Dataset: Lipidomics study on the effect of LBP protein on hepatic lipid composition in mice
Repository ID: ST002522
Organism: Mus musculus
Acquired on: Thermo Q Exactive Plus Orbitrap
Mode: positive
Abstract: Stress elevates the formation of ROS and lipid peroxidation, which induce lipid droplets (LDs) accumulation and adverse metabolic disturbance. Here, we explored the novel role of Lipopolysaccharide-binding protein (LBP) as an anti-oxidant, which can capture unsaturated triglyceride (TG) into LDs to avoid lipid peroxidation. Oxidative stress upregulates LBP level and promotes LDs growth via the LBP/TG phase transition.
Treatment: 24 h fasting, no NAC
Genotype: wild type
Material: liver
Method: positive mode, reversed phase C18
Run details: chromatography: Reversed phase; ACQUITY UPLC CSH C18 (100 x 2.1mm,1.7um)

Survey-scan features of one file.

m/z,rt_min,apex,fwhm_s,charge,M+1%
520.2791,2.90,1.4e6,13,1,45
341.3040,2.92,1.1e7,15,1,20
985.6215,2.92,3.0e6,11,1,39
482.3757,2.92,2.1e6,12,-,-
310.3095,2.92,1.5e6,15,1,31
382.3455,2.94,1.2e6,12,1,32
282.2784,2.96,1.1e7,10,1,19
396.3828,2.96,1.6e6,10,1,28
563.5495,2.96,1.1e6,9,1,42
282.2209,2.98,1.5e6,11,1,22
270.3148,3.00,1.5e6,11,1,24
508.3388,3.02,1.1e7,14,1,30
989.6554,3.02,2.1e6,11,1,57
533.2788,3.02,1.7e6,10,-,-
394.3305,3.02,1.7e6,10,1,22
1019.7022,3.04,1.7e6,11,-,-
416.3121,3.04,1.4e6,7,1,21
691.5286,3.07,1.5e7,10,1,40
716.5476,3.07,5.8e6,15,-,-
707.5024,3.07,3.6e6,10,1,47
690.5320,3.07,3.4e6,10,-,-
508.3735,3.07,2.9e6,9,1,24
353.2652,3.07,2.4e6,6,1,16
436.2846,3.07,1.7e6,8,1,23
437.1927,3.07,1.5e6,34,1,25
709.5398,3.07,1.4e6,10,1,58
678.4691,3.07,1.4e6,10,1,40
576.4015,3.07,1.0e6,9,-,-
706.5063,3.07,9.7e5,10,-,-
733.5179,3.09,6.8e6,15,1,43
414.3026,3.09,3.7e6,11,1,26
408.3074,3.09,3.5e6,13,1,26
713.5105,3.09,1.8e6,9,1,43
457.4719,3.09,1.3e6,11,1,32
480.3809,3.09,1.3e6,14,1,36
732.5210,3.13,1.3e6,15,-,-
759.5336,3.19,5.2e6,10,1,44
758.5355,3.19,1.1e6,11,-,-
379.2810,3.21,6.0e6,10,1,24
742.5635,3.21,5.0e6,9,-,-
532.3726,3.21,4.2e6,20,1,26
356.3513,3.21,2.9e6,13,1,22
670.3086,3.21,1.8e6,11,1,33
761.5718,3.21,1.6e6,8,1,50
735.5553,3.21,1.2e6,15,1,40
344.2609,3.24,1.4e7,10,1,20
765.5417,3.24,2.8e6,10,1,41
739.5264,3.24,2.2e6,13,1,42
830.5526,3.24,1.6e6,35,-,-
415.2355,3.24,1.5e6,10,1,24
738.6047,3.24,1.4e6,9,1,65
520.2805,3.24,1.3e6,14,1,21
712.5887,3.24,1.1e6,19,-,-
441.2515,3.26,7.5e6,9,1,22
977.6551,3.28,2.2e6,14,1,53
854.5520,3.28,1.6e6,37,1,54
856.5686,3.28,1.2e6,22,1,53
935.6079,3.28,1.1e6,10,1,49
544.3380,3.29,1.7e7,22,1,29
568.3385,3.29,1.6e7,14,1,38
504.3051,3.29,1.5e7,16,1,27
454.2919,3.29,1.3e7,13,1,23
526.2915,3.29,7.2e6,13,1,25
480.3080,3.29,7.2e6,14,1,25
523.3583,3.29,5.0e6,14,-,-
502.2913,3.29,4.9e6,14,1,24
947.6442,3.29,2.7e6,10,1,59
478.2926,3.29,2.3e6,14,1,32
356.3149,3.29,1.8e6,10,1,22
536.4066,3.29,1.5e6,10,1,28
870.5478,3.29,1.4e6,15,1,61
378.2969,3.29,1.4e6,6,1,25
494.3236,3.29,1.3e6,14,1,37
576.3418,3.29,1.3e6,20,1,30
415.2108,3.29,1.2e6,15,1,32
508.4114,3.29,1.2e6,10,-,-
838.5580,3.29,1.1e6,18,-,-
846.5479,3.29,1.1e6,14,1,41
300.2890,3.29,1.1e6,18,-,-
969.7292,3.32,1.9e6,14,1,63
232.0610,3.32,1.1e6,23,-,-
758.5683,3.34,6.1e6,5,1,38
782.5673,3.34,4.4e6,5,1,50
760.5818,3.34,4.4e6,5,-,-
806.5686,3.34,4.3e6,5,1,57
786.5984,3.34,3.2e6,5,1,53
810.5989,3.34,2.9e6,5,1,45
834.6000,3.34,2.8e6,5,1,54
734.5674,3.34,1.4e6,5,-,-
780.5505,3.34,1.3e6,26,-,-
943.7123,3.34,1.1e6,15,-,-
813.6821,3.34,1.0e6,6,-,-
663.4532,3.34,9.8e5,307,-,-
488.3102,3.36,5.5e6,11,1,28
370.2766,3.36,2.6e6,10,1,28
228.1954,3.36,1.9e6,10,1,13
562.3737,3.36,1.4e6,18,-,-
570.3494,3.36,1.3e6,18,-,-
828.5414,3.36,1.1e6,18,1,52
662.4386,3.36,1.1e6,9,-,-
404.3151,3.38,9.7e6,9,1,24
408.3075,3.38,4.4e6,12,1,24
426.2969,3.38,3.7e6,9,1,26
476.2742,3.38,1.7e6,16,1,26
492.3445,3.38,1.5e6,8,-,-
424.2817,3.38,1.1e6,11,-,-
468.3452,3.40,3.9e6,10,1,28
879.7395,3.40,9.9e5,26,1,62
448.2787,3.42,1.3e6,12,1,38
490.3266,3.44,1.1e6,9,1,26
548.3580,3.46,2.4e6,14,1,14
542.3208,3.49,1.5e7,19,1,29
590.3210,3.49,7.5e6,19,1,31
566.3206,3.49,6.7e6,19,1,31
539.3482,3.49,6.5e6,9,1,32
534.2948,3.49,4.1e6,17,1,26
562.3258,3.49,3.7e6,17,-,-
558.2945,3.49,1.3e6,16,1,24
517.3660,3.49,1.3e6,10,1,53
398.4347,3.55,1.2e6,12,1,31
430.3309,3.60,2.2e6,12,1,35
565.3636,3.62,4.8e6,11,1,33
852.5357,3.62,1.5e6,26,1,47
543.3817,3.62,1.3e6,10,1,39
574.3831,3.64,1.4e6,12,-,-
836.5406,3.64,9.9e5,28,1,52
293.2468,3.66,9.8e5,12,1,23
328.3202,3.75,2.5e6,11,1,25
456.4038,3.78,1.2e6,14,1,30
343.2623,3.82,1.6e6,11,1,24
455.3334,3.92,1.7e6,13,1,28
552.4013,3.94,6.2e6,17,1,31
603.3799,3.94,1.3e6,12,1,34
574.3830,4.08,4.7e6,14,1,33
860.5397,4.08,1.5e6,22,1,56
600.3995,4.08,1.3e6,10,1,29
534.2947,4.08,1.2e6,18,1,24
486.3672,4.08,1.0e6,15,1,27
518.3208,4.10,1.6e7,18,1,27
546.3519,4.10,7.8e6,18,1,32
542.3207,4.10,5.7e6,18,1,29
812.5400,4.10,3.0e6,20,1,49
590.3210,4.10,2.9e6,18,-,-
566.3205,4.10,2.6e6,18,1,30
431.3122,4.10,2.2e6,8,1,25
578.4169,4.10,1.2e6,16,1,31
806.5614,4.10,9.7e5,31,-,-
447.3070,4.12,1.0e6,11,1,32
510.3546,4.17,1.4e7,12,1,30
310.3095,4.17,1.1e6,14,1,17
532.3364,4.19,2.2e6,15,1,26
536.3701,4.24,1.4e6,15,1,41
319.2623,4.26,1.7e6,10,1,22
810.5250,4.26,1.5e6,10,1,44
558.4355,4.28,5.2e6,12,1,37
504.3051,4.31,1.3e6,20,1,27
773.6068,4.31,9.9e5,8,1,52
975.7762,4.33,1.6e6,5,1,67
524.3700,4.35,1.2e7,13,1,30
520.3391,4.35,8.7e6,13,1,29
482.3232,4.35,8.5e6,26,1,27
568.3384,4.35,5.4e6,13,1,33
544.3381,4.35,5.3e6,28,1,29
790.5574,4.35,3.9e6,26,1,43
522.3549,4.35,3.6e6,15,1,29
454.2918,4.35,3.2e6,27,1,23
838.5574,4.35,3.1e6,15,1,58
526.2918,4.35,2.4e6,23,1,30
788.5423,4.35,2.4e6,12,1,43
480.3077,4.35,2.1e6,23,1,23
502.2913,4.35,1.7e6,23,1,25
500.4661,4.35,1.4e6,11,1,32
401.3404,4.35,1.4e6,8,1,22
232.0609,4.35,1.4e6,28,1,8
762.5671,4.35,1.3e6,15,-,-
796.5103,4.35,1.3e6,13,1,49
830.5526,4.35,1.2e6,27,1,51
443.2670,4.37,9.7e6,11,1,24
381.2965,4.37,8.6e6,9,1,20
746.5943,4.37,7.8e6,15,-,-
763.5646,4.37,4.9e6,15,1,52
765.6016,4.37,4.3e6,15,1,44
485.5031,4.37,4.1e6,12,1,29
484.2937,4.37,1.7e6,11,1,28
503.3248,4.37,9.7e5,9,1,32
742.6359,4.39,6.7e6,9,1,44
801.5747,4.39,4.7e6,9,1,45
716.4001,4.39,3.1e6,12,1,50
741.6394,4.39,1.6e6,9,-,-
760.6458,4.39,1.3e6,8,1,45
840.5726,4.42,2.5e6,16,1,52
744.4325,4.44,1.5e6,11,1,67
721.3553,4.46,2.6e6,12,1,52
769.5726,4.48,6.1e6,19,1,46
769.6431,4.48,1.6e6,16,1,38
768.5766,4.48,1.5e6,19,-,-
854.5525,4.48,1.3e6,22,-,-
785.5467,4.48,1.2e6,19,1,42
413.2653,4.51,6.0e6,9,1,27
391.2833,4.53,4.9e6,15,1,25
